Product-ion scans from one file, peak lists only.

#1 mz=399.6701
143.644 <100>, 172.583 <97>, 349.670 <95>

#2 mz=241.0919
87.045 <55>, 89.060 <30>, 163.096 <41>, 181.187 <26>, 191.092 <100>

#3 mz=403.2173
69.071 <25>, 71.086 <80>, 83.086 <26>, 85.102 <71>, 117.091 <68>, 130.086 <50>, 155.099 <42>, 161.117 <44>, 177.112 <100>, 199.125 <65>, 243.152 <49>, 254.248 <29>, 283.175 <37>, 291.733 <28>, 353.217 <28>

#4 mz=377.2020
85.102 <55>, 117.091 <38>, 133.086 <100>, 185.190 <24>, 243.152 <49>, 265.164 <30>, 273.243 <37>, 327.202 <23>

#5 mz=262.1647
67.055 <30>, 79.055 <25>, 166.159 <56>, 212.165 <100>

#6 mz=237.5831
65.268 <92>, 73.292 <100>, 187.583 <98>

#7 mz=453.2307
172.116 <35>, 212.199 <39>, 403.231 <100>

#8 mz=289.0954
91.058 <54>, 221.085 <47>, 239.095 <100>

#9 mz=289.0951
87.045 <28>, 101.060 <33>, 133.086 <100>, 163.097 <25>, 239.095 <26>

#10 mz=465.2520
87.045 <22>, 133.086 <100>, 415.252 <23>

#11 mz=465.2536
87.045 <44>, 117.091 <40>, 130.086 <71>, 177.112 <100>, 415.254 <36>

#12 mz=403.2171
71.086 <55>, 85.102 <59>, 89.060 <100>, 117.091 <51>, 133.086 <76>, 146.094 <25>, 155.099 <29>, 177.112 <77>, 206.133 <25>, 221.138 <54>, 229.216 <69>, 243.152 <25>, 265.165 <29>, 299.730 <34>, 353.217 <23>

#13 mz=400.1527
81.070 <25>, 183.081 <27>, 206.038 <32>, 319.171 <47>, 350.153 <100>

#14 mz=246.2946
54.852 <48>, 81.071 <100>, 97.065 <64>, 146.623 <49>, 196.295 <54>

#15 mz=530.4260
83.086 <32>, 97.102 <30>, 99.117 <32>, 111.117 <28>, 133.086 <73>, 177.112 <53>, 254.248 <28>, 407.337 <60>, 463.399 <70>, 480.426 <100>

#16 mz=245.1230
69.071 <88>, 81.070 <59>, 93.070 <33>, 152.144 <23>, 170.154 <97>, 195.123 <100>

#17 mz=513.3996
97.102 <24>, 130.087 <36>, 463.400 <100>

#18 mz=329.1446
57.071 <68>, 71.086 <68>, 85.102 <58>, 103.039 <100>, 130.086 <40>, 163.097 <25>, 165.112 <29>, 191.092 <36>, 235.118 <38>, 253.165 <26>, 279.145 <25>

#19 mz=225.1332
53.003 <31>, 87.045 <24>, 99.081 <100>, 175.133 <61>

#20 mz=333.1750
71.086 <95>, 85.102 <100>, 117.091 <50>, 131.071 <44>, 141.164 <70>, 239.149 <80>, 283.175 <78>

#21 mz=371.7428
71.086 <77>, 83.086 <26>, 85.102 <82>, 102.068 <24>, 130.086 <45>, 133.086 <100>, 155.099 <34>, 168.107 <24>, 177.112 <98>, 185.190 <41>, 221.139 <70>, 226.217 <53>, 239.149 <27>, 265.165 <34>, 273.243 <93>, 291.217 <33>, 321.743 <35>

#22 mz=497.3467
80.224 <54>, 101.060 <100>, 146.596 <54>, 447.347 <57>

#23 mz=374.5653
89.060 <100>, 107.070 <25>, 130.087 <30>, 155.100 <31>, 177.112 <70>, 221.139 <66>

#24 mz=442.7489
73.029 <28>, 133.086 <35>, 392.749 <100>

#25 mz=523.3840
53.003 <34>, 67.055 <93>, 81.070 <100>, 93.070 <66>, 147.102 <52>, 303.858 <33>, 473.384 <43>

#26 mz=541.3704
71.086 <45>, 85.102 <41>, 89.060 <100>, 117.091 <30>, 133.086 <92>, 357.337 <26>, 491.173 <23>, 491.370 <56>

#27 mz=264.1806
72.938 <27>, 81.071 <100>, 93.070 <36>, 133.101 <36>, 197.154 <68>, 214.181 <77>

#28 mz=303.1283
131.070 <35>, 175.133 <69>, 219.771 <31>, 253.128 <100>

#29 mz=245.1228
133.086 <37>, 177.112 <26>, 195.123 <100>

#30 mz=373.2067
53.003 <40>, 87.045 <45>, 115.076 <100>, 131.071 <93>, 323.207 <38>

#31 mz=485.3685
89.060 <100>, 221.138 <26>, 435.368 <25>

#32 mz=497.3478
53.003 <29>, 89.060 <44>, 100.076 <46>, 115.076 <100>, 158.082 <57>, 447.348 <28>

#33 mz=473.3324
57.071 <57>, 83.086 <27>, 85.102 <72>, 99.117 <33>, 130.086 <49>, 177.112 <60>, 221.139 <31>, 229.216 <100>, 273.243 <69>, 423.332 <49>

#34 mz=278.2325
105.070 <55>, 177.844 <26>, 214.783 <45>, 228.232 <100>

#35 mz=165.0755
59.050 <100>, 101.096 <23>, 115.076 <31>

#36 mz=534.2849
59.050 <27>, 91.055 <90>, 103.039 <31>, 115.054 <34>, 129.070 <73>, 141.070 <33>, 484.285 <100>

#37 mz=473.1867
87.045 <59>, 101.060 <66>, 145.086 <49>, 175.097 <45>, 191.092 <100>, 221.103 <60>, 235.118 <45>, 323.134 <47>, 423.187 <37>

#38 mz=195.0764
85.077 <89>, 108.068 <48>, 145.076 <100>

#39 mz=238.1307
55.055 <58>, 61.949 <23>, 79.055 <81>, 93.070 <100>, 128.144 <30>, 153.128 <94>, 188.131 <24>

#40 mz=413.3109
69.071 <29>, 85.102 <56>, 124.990 <26>, 221.139 <40>, 257.248 <100>, 363.311 <46>

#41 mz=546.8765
71.086 <43>, 83.086 <23>, 89.060 <100>, 97.102 <27>, 111.117 <23>, 117.091 <32>, 130.086 <44>, 133.086 <94>, 155.099 <34>, 199.125 <60>, 243.152 <45>, 283.175 <29>, 327.202 <27>, 341.342 <32>, 496.877 <26>

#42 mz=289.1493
87.045 <26>, 133.086 <100>, 177.112 <49>, 239.149 <25>

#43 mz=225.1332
92.249 <35>, 117.091 <100>, 119.070 <49>, 175.133 <85>

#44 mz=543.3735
83.086 <33>, 85.102 <83>, 117.091 <81>, 133.086 <90>, 155.099 <35>, 177.112 <100>, 215.866 <28>, 221.139 <67>, 226.217 <53>, 239.149 <27>, 265.164 <30>, 269.204 <64>, 327.201 <37>, 467.359 <28>, 493.374 <24>

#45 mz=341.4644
83.409 <98>, 199.295 <93>, 291.464 <100>

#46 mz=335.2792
69.071 <45>, 103.076 <43>, 117.091 <83>, 130.087 <66>, 131.107 <50>, 161.117 <32>, 175.097 <25>, 197.227 <61>, 285.279 <100>

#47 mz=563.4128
71.086 <62>, 85.102 <61>, 130.086 <68>, 175.097 <33>, 221.139 <94>, 309.191 <33>, 371.227 <24>, 503.307 <38>, 513.272 <33>, 513.413 <100>

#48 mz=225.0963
89.060 <100>, 117.091 <35>, 133.086 <88>, 175.096 <22>

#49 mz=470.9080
54.855 <93>, 100.364 <96>, 139.915 <100>, 420.908 <98>

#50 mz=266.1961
86.061 <40>, 198.185 <100>, 216.196 <81>

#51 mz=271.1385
87.045 <27>, 133.086 <100>, 221.138 <32>

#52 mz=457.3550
67.055 <65>, 85.102 <73>, 177.112 <100>, 297.280 <67>, 407.355 <63>

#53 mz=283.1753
87.045 <76>, 131.070 <47>, 207.123 <95>, 233.175 <100>

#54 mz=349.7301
85.102 <60>, 89.060 <100>, 117.091 <58>, 130.087 <36>, 133.086 <83>, 146.094 <23>, 155.099 <29>, 168.107 <27>, 177.112 <81>, 190.120 <23>, 206.133 <27>, 221.139 <58>, 229.217 <76>, 250.159 <24>, 265.165 <31>, 273.243 <67>, 291.217 <27>, 299.730 <41>

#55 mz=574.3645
83.086 <26>, 85.102 <45>, 130.087 <43>, 142.123 <35>, 177.112 <49>, 283.176 <35>, 451.363 <39>, 507.426 <52>, 524.365 <100>

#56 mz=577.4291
83.086 <38>, 87.045 <65>, 117.091 <60>, 124.081 <23>, 130.086 <74>, 169.195 <23>, 195.123 <30>, 199.125 <100>, 219.123 <27>, 243.152 <83>, 253.289 <28>, 297.315 <33>, 341.342 <59>, 371.227 <29>, 527.429 <83>

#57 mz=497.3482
55.019 <39>, 73.029 <54>, 100.076 <69>, 115.076 <34>, 149.081 <28>, 161.118 <70>, 172.097 <83>, 175.133 <100>, 233.175 <49>, 277.201 <26>, 447.348 <33>

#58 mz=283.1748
55.019 <43>, 100.076 <70>, 115.076 <30>, 149.081 <31>, 161.117 <60>, 172.097 <77>, 175.133 <100>, 233.175 <41>

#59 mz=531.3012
87.045 <74>, 101.097 <30>, 115.076 <40>, 133.086 <64>, 158.118 <32>, 175.133 <100>, 229.217 <37>, 291.218 <46>, 481.301 <30>

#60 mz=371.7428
85.102 <62>, 89.060 <100>, 133.086 <79>, 155.099 <28>, 177.112 <78>, 225.178 <23>, 239.149 <23>, 265.166 <32>, 273.243 <82>, 309.190 <30>, 321.743 <33>

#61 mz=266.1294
55.055 <36>, 69.071 <38>, 87.045 <100>, 121.101 <59>, 156.139 <48>, 181.086 <35>, 216.129 <74>

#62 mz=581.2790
57.071 <100>, 69.071 <48>, 77.006 <84>, 89.006 <24>, 101.071 <23>, 125.133 <35>, 259.915 <29>, 291.199 <59>, 531.279 <25>

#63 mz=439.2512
87.045 <76>, 130.087 <53>, 175.097 <51>, 221.139 <100>, 389.251 <79>
